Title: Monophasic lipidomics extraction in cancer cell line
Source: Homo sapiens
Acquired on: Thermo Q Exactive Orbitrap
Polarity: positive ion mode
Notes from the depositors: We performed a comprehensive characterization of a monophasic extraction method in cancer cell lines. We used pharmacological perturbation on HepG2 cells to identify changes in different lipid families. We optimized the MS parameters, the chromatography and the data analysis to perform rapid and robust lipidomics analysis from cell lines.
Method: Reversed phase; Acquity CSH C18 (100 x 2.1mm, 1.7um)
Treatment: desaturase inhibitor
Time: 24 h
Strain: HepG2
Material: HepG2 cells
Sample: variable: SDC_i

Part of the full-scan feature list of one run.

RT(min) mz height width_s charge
7.17 877.260 4.2e6 5 1
7.17 891.275 6.6e5 5 1
7.17 1040.670 6.4e5 5 1
7.17 854.492 4.5e5 9 1
7.17 864.265 4.4e5 5 1
7.17 872.178 4.4e5 3 1
7.17 1062.654 3.8e5 6 1
7.17 855.205 3.5e5 5 1
7.17 816.212 2.8e5 5 1
7.17 1112.433 2.5e5 4 -
7.18 802.534 3.0e6 5 1
7.18 662.475 1.8e6 6 1
7.18 900.510 1.1e6 6 1
7.18 922.494 5.5e5 5 1
7.18 824.588 3.8e5 4 -
7.18 815.213 3.3e5 5 -
7.18 867.655 3.2e5 4 1
7.18 893.615 2.6e5 4 1
7.18 777.235 2.5e5 3 -
7.18 684.459 2.2e5 4 -
7.20 818.568 4.5e6 8 1
7.20 715.575 2.5e6 5 1
7.20 836.541 1.9e6 8 1
7.20 762.564 5.2e5 6 1
7.20 688.526 5.0e5 7 1
7.20 730.626 3.9e5 4 -
7.20 702.550 3.6e5 4 -
7.21 788.521 4.3e6 7 1
7.21 840.574 2.2e6 5 1
7.21 664.527 1.8e6 5 1
7.21 845.531 8.1e5 5 1
7.21 873.546 5.7e5 6 1
7.21 880.446 4.8e5 4 1
7.21 740.546 3.6e5 4 -
7.21 341.305 2.9e5 4 -
7.21 385.273 2.5e5 4 -
7.21 824.548 2.3e5 4 -
7.22 890.574 3.1e6 6 1
7.22 895.529 1.3e6 6 1
7.22 613.519 9.3e5 5 1
7.22 910.654 4.9e5 4 -
7.22 745.501 3.2e5 4 1
7.22 730.450 2.9e5 4 -
7.22 835.592 2.8e5 7 -
7.22 723.519 2.6e5 3 1
7.23 782.495 2.1e6 7 1
7.23 741.550 3.4e5 5 -
7.23 902.456 2.2e5 7 1
7.24 804.474 5.7e5 7 1
7.24 748.512 5.5e5 6 -
7.24 924.435 2.6e5 7 1
7.27 838.495 9.1e5 6 1
7.27 496.472 6.7e5 4 1
7.27 478.461 5.5e5 4 1
7.27 583.578 3.5e5 4 1
7.27 805.638 2.3e5 5 1
7.28 718.487 5.7e5 5 1
7.29 1197.747 3.9e6 4 1
7.29 601.519 3.7e6 11 1
7.29 748.548 2.4e6 4 1
7.29 905.514 7.9e5 9 1
7.29 844.582 7.2e5 5 1
7.29 776.584 3.8e5 4 -
7.29 860.476 3.6e5 6 1
7.29 1025.472 3.1e5 10 1
7.29 929.510 2.5e5 7 1
7.30 883.530 4.4e6 9 1
7.30 861.548 2.3e6 9 1
7.30 772.514 1.5e6 7 1
7.30 907.530 1.4e6 7 1
7.30 844.509 8.7e5 5 1
7.30 710.474 7.5e5 7 1
7.30 828.550 7.4e5 7 1
7.30 899.503 5.0e5 9 -
7.30 760.563 4.8e5 7 -
7.30 757.499 4.5e5 6 -
7.30 1003.486 3.5e5 8 1
7.30 898.493 3.4e5 8 -
7.30 866.489 3.0e5 5 1
7.31 876.513 9.7e5 8 1
7.31 676.490 3.9e5 6 1
7.31 756.462 3.0e5 5 1
7.32 674.555 3.5e5 5 1
7.33 750.508 2.6e6 5 1
7.33 766.559 2.5e6 7 1
7.33 700.490 4.9e5 5 1
7.33 836.635 1.0e6 6 1
7.33 749.529 8.2e5 6 -
7.33 850.648 3.2e5 6 1
7.35 852.559 1.7e6 5 1
7.35 771.514 1.4e6 7 -
7.35 857.514 8.2e5 5 -
7.35 313.273 6.5e5 7 1
7.36 702.214 6.2e5 4 1
7.36 848.544 5.6e5 7 -
7.36 954.604 4.2e5 6 1
7.38 900.601 5.4e6 5 1
7.38 366.264 2.0e6 173 -
7.38 895.529 1.0e6 5 1
7.38 736.488 6.6e5 7 1
7.38 1020.558 5.7e5 5 1
7.38 861.611 5.2e5 6 -
7.38 536.504 3.9e5 6 1
7.39 890.574 3.1e6 5 1
7.39 928.591 2.1e6 6 1
7.39 613.519 7.6e5 5 1
7.39 933.546 6.6e5 6 1
7.39 873.547 6.2e5 5 1
7.39 1024.677 6.0e5 5 1
7.39 651.534 4.8e5 6 1
7.39 662.474 4.8e5 6 1
7.39 744.624 3.1e5 5 -
7.39 925.516 2.8e5 10 -
7.39 786.579 2.4e5 6 -
7.41 909.545 2.2e6 12 1
7.41 832.513 1.2e6 8 1
7.41 805.552 5.8e5 13 -
7.41 931.527 4.5e5 10 1
7.41 1046.658 3.2e5 5 -
7.41 636.496 2.7e5 4 -
7.41 778.593 2.6e5 3 -
7.41 1051.483 2.3e5 9 -
7.43 862.653 9.2e5 8 1
7.43 782.470 4.3e5 4 -
7.43 776.465 3.9e5 5 1
7.43 972.409 3.7e5 4 -
7.43 902.428 3.0e5 4 -
7.43 908.611 3.0e5 6 1
7.43 762.570 2.8e5 8 1
7.43 813.503 2.5e5 7 -
7.44 760.487 4.3e6 5 1
7.44 776.521 3.0e6 7 -
7.44 734.533 1.5e6 5 1
7.44 880.446 9.5e5 5 1
7.44 676.528 6.2e5 6 1
7.44 825.610 4.7e5 5 1
7.44 876.666 4.7e5 7 1
7.44 597.489 4.3e5 5 1
7.44 921.547 2.9e5 6 -
7.44 1070.386 2.8e5 5 -
7.44 719.047 2.5e5 4 -
7.44 805.640 2.3e5 6 -
7.44 1098.384 2.2e5 5 -
7.44 1092.369 2.2e5 5 -
7.45 882.600 1.8e6 5 1
7.45 1030.575 3.5e5 4 -
7.45 714.542 2.9e5 13 1
7.45 773.657 2.8e5 3 -
7.47 928.633 3.7e5 4 1
7.47 814.604 2.2e5 4 -
7.48 986.607 4.3e6 4 1
7.48 686.557 2.7e6 5 1
7.48 906.650 2.4e6 5 1
7.48 808.511 1.6e6 6 1
7.48 779.540 1.2e6 7 -
7.48 876.513 9.8e5 5 -
7.48 830.490 4.2e5 6 1
7.48 851.495 3.0e5 4 -
7.48 898.492 3.0e5 4 -
7.48 869.613 2.6e5 6 -
7.49 748.512 5.1e6 6 1
7.49 688.492 4.9e6 6 1
7.49 1181.752 4.5e6 5 1
7.49 339.289 4.3e6 9 1
7.49 627.535 3.4e6 10 1
7.49 775.547 3.3e6 8 1
7.49 797.529 2.9e6 11 -
7.49 887.564 2.5e6 9 1
7.49 777.525 1.8e6 7 -
7.49 916.589 9.2e5 8 1
7.49 371.358 6.1e5 9 -
7.49 563.505 5.1e5 5 -
7.49 770.497 3.5e5 4 -
7.49 816.547 3.2e5 8 -
7.51 760.514 4.2e6 5 1
7.51 676.491 3.2e6 5 1
7.51 690.544 1.9e6 5 -
7.51 800.582 1.3e6 4 -
7.51 814.537 1.1e6 4 -
7.51 906.460 1.1e6 4 -
7.51 623.505 9.0e5 4 -
7.51 844.582 8.1e5 5 -
7.51 774.566 7.5e5 4 -
7.51 716.559 7.1e5 10 -
7.51 494.567 5.9e5 4 1
7.51 791.539 5.8e5 3 -
7.51 678.542 5.1e5 9 -
7.51 822.587 4.7e5 7 -
7.51 777.586 4.7e5 7 -
7.53 798.528 3.4e6 7 1
7.53 367.336 1.2e6 5 -
7.53 702.547 6.6e5 5 -
7.55 750.565 3.9e6 12 1
7.55 703.085 3.5e6 5 -
7.55 845.514 9.8e5 4 -
7.55 275.352 4.8e5 4 -
7.56 823.534 4.3e6 5 1
7.56 276.582 1.1e6 5 -
7.56 926.529 1.1e6 5 -
7.56 429.372 7.4e5 4 -
7.56 420.251 2.4e5 3 -
7.56 440.765 2.3e5 4 -
7.57 850.596 1.0e6 3 -
7.58 828.548 4.7e6 4 1
7.58 883.527 4.2e6 7 1
7.60 726.509 3.8e6 5 -
7.60 933.549 3.3e6 5 1
7.60 778.535 3.0e6 6 -
7.60 908.607 9.2e5 8 -
7.60 521.513 7.8e5 5 -
7.60 502.498 2.5e5 8 -
7.62 721.580 4.3e6 4 1
7.62 818.589 2.1e6 6 1
7.62 520.510 1.4e6 9 -
7.64 748.508 2.6e6 7 -
7.64 884.602 1.5e6 4 -
7.64 272.977 1.4e6 5 -
7.64 837.667 1.0e6 5 -
7.64 551.502 7.9e5 3 -
7.64 271.779 6.4e5 5 -
7.66 826.494 5.4e6 6 1
7.66 702.511 3.3e6 6 -
7.66 744.494 2.1e6 5 1
7.66 793.647 2.0e6 6 1
7.66 717.532 1.9e6 4 -
7.66 718.025 1.4e6 4 -
7.66 811.591 1.1e6 12 -
7.67 814.538 3.1e6 4 1
7.67 866.575 2.0e6 6 1
7.67 970.609 1.9e6 4 -
7.67 804.553 1.8e6 8 1
7.67 523.472 6.3e5 7 -
7.67 589.521 6.0e5 8 -
7.69 676.488 9.7e5 4 -
7.69 747.559 8.1e5 5 -
7.71 751.573 8.7e5 4 -
7.71 366.263 7.5e5 4 -
7.73 698.558 4.0e6 5 -
7.73 774.527 2.0e6 11 -
7.74 638.475 1.5e6 25 -
7.74 845.613 1.0e6 18 -
7.76 651.536 4.8e6 7 1
7.76 819.662 1.7e6 8 1
7.76 864.686 1.3e6 7 -
7.76 833.671 1.2e6 18 -
7.76 790.609 7.3e5 7 -
7.76 243.016 2.2e5 6 -
7.78 733.080 5.8e6 4 1
7.78 244.939 2.8e6 6 -
7.78 733.663 2.4e6 5 -
7.78 743.547 2.0e6 6 2
7.78 880.631 1.9e6 5 -
7.78 243.974 1.1e6 6 -
7.78 385.754 2.6e5 10 -
7.80 862.560 5.5e6 6 -
7.80 770.512 2.8e6 8 1
7.80 734.044 9.7e5 5 -
7.81 510.489 2.9e6 4 1
7.81 492.477 2.1e6 4 1
7.81 732.774 1.4e6 14 -
7.83 623.503 4.0e6 4 1
7.83 892.592 3.8e6 10 1
7.83 804.548 3.2e6 5 1
7.83 865.572 1.2e6 11 -
7.83 615.534 1.0e6 4 -
7.85 909.546 5.0e6 5 1
7.85 758.020 1.8e6 4 1
7.85 884.611 1.1e6 5 -
7.85 549.486 7.3e5 7 -
7.87 759.500 4.4e6 4 -
7.87 850.559 3.9e6 7 1
7.87 759.102 1.5e6 4 -
7.89 728.526 2.8e6 7 -
7.89 796.527 1.0e6 4 -
7.89 878.527 9.2e5 4 -
7.90 918.603 3.5e6 7 1
7.90 653.549 2.8e6 5 -
7.90 734.628 2.8e6 10 -
7.90 913.577 2.2e6 5 -
7.90 830.567 1.4e6 6 -
7.92 732.661 5.1e6 6 -
7.92 852.514 2.8e6 7 1
7.92 649.522 1.9e6 6 1
7.92 777.580 8.1e5 7 -
7.94 748.552 2.3e6 5 -
7.94 863.681 1.4e6 16 -
7.94 837.607 1.3e6 5 -
7.96 732.051 1.9e6 5 -
7.96 536.504 1.6e6 5 -
7.97 682.561 5.6e6 5 1
7.97 771.511 1.3e6 7 -
7.97 801.546 8.2e5 7 -
7.99 864.641 5.3e6 5 1
7.99 859.687 9.9e5 6 -
7.99 520.509 9.8e5 5 -
8.01 878.530 2.8e6 6 1
8.01 796.523 1.5e6 6 1
8.01 764.580 1.1e6 5 1
8.01 770.058 8.4e5 4 -
8.01 702.507 6.9e5 5 -
8.03 834.523 3.8e6 6 1
8.03 549.488 2.6e6 7 1
8.03 845.674 1.6e6 7 -
8.03 729.527 1.4e6 6 -
8.03 889.702 1.1e6 8 -
8.03 730.595 6.7e5 5 -
8.03 869.592 6.0e5 5 -
8.03 549.463 6.0e5 5 -
8.05 712.489 2.4e6 5 1
8.05 759.102 2.0e6 4 -
8.05 816.588 1.2e6 7 -
8.05 802.605 7.3e5 6 -
8.05 550.464 6.7e5 4 -
8.05 911.563 6.6e5 5 -
8.06 860.540 1.2e6 4 -
8.06 748.548 6.4e5 5 -
8.06 891.589 6.1e5 6 -
8.06 599.474 5.2e5 7 -
8.10 599.503 5.3e6 5 1
8.10 690.542 4.0e6 4 1
8.10 827.630 1.7e6 5 1
8.10 786.516 8.4e5 4 -
8.11 788.597 4.0e6 7 -
8.11 846.602 2.4e6 7 1
8.11 826.554 1.2e6 7 1
8.11 776.579 8.8e5 12 -
8.11 313.273 3.8e5 4 -
8.13 754.538 4.4e6 7 1
8.13 778.593 3.3e6 5 1
8.13 732.500 2.8e6 5 -
8.13 733.625 1.2e6 5 -
8.13 732.641 1.2e6 4 -
8.13 716.458 1.1e6 5 -
8.13 726.586 6.8e5 4 -
8.13 793.587 6.2e5 6 -
8.15 816.550 3.0e6 9 1
8.15 885.544 1.7e6 6 1
8.15 876.637 8.4e5 4 -
8.15 641.550 3.9e5 6 -
8.17 512.504 2.7e6 5 -
8.17 852.573 7.9e5 4 -
8.19 625.519 4.4e6 6 1
8.19 956.619 3.7e6 4 1
8.19 868.592 2.8e6 10 1
8.19 853.640 2.1e6 5 1
8.19 818.606 1.8e6 4 1
8.19 775.634 9.9e5 6 -
8.19 591.535 9.4e5 10 -
8.19 867.654 9.3e5 4 -
8.20 717.562 2.9e6 5 -
8.20 549.488 1.2e6 7 -
8.20 830.564 7.2e5 5 -
8.22 678.507 3.8e6 6 1
8.22 653.552 2.9e6 5 1
8.22 913.583 2.3e6 5 1
8.22 851.560 1.3e6 12 -
8.22 392.288 8.3e5 31 -
8.22 339.289 7.6e5 9 -
8.22 652.492 4.1e5 7 -
8.24 692.557 3.9e6 6 1
8.24 794.591 2.8e6 7 1
8.24 904.541 1.9e6 6 1
8.24 785.150 1.3e6 9 -
8.24 341.305 7.9e5 7 -
8.24 804.617 6.8e5 5 -
8.24 871.687 5.6e5 18 -
8.24 897.640 4.6e5 6 -
8.26 748.526 2.6e6 5 1
8.26 785.648 2.2e6 5 -
8.26 743.609 1.9e6 7 1
8.26 777.568 1.4e6 7 -
8.26 785.685 1.2e6 15 -
8.26 822.535 9.9e5 11 -
8.26 847.686 8.8e5 6 -
8.26 856.583 6.2e5 11 -
8.27 738.506 4.7e6 7 1
8.27 575.505 2.3e6 6 1
8.27 866.532 2.1e6 6 1
8.27 850.554 1.2e6 6 -
8.27 833.675 9.5e5 7 -
8.27 790.604 5.2e5 9 -
8.27 592.536 4.5e5 10 -
8.29 792.588 4.1e6 6 1
8.29 746.036 1.2e6 7 -
8.29 803.623 7.2e5 6 -
8.29 575.480 6.0e5 16 -
8.31 911.563 3.7e6 10 1
8.31 714.586 3.9e5 5 -
8.33 524.504 5.1e6 5 1
8.33 506.493 3.3e6 5 1
8.33 832.581 2.8e6 11 1
8.33 826.556 6.4e5 5 1
8.33 601.495 5.2e5 7 -
8.33 848.553 4.8e5 6 -
8.34 794.563 4.3e6 12 1
8.34 716.557 3.6e6 6 -
8.34 774.547 2.0e6 5 1
8.34 601.520 1.8e6 7 1
8.34 750.505 1.1e6 4 1
8.34 818.605 1.1e6 5 1
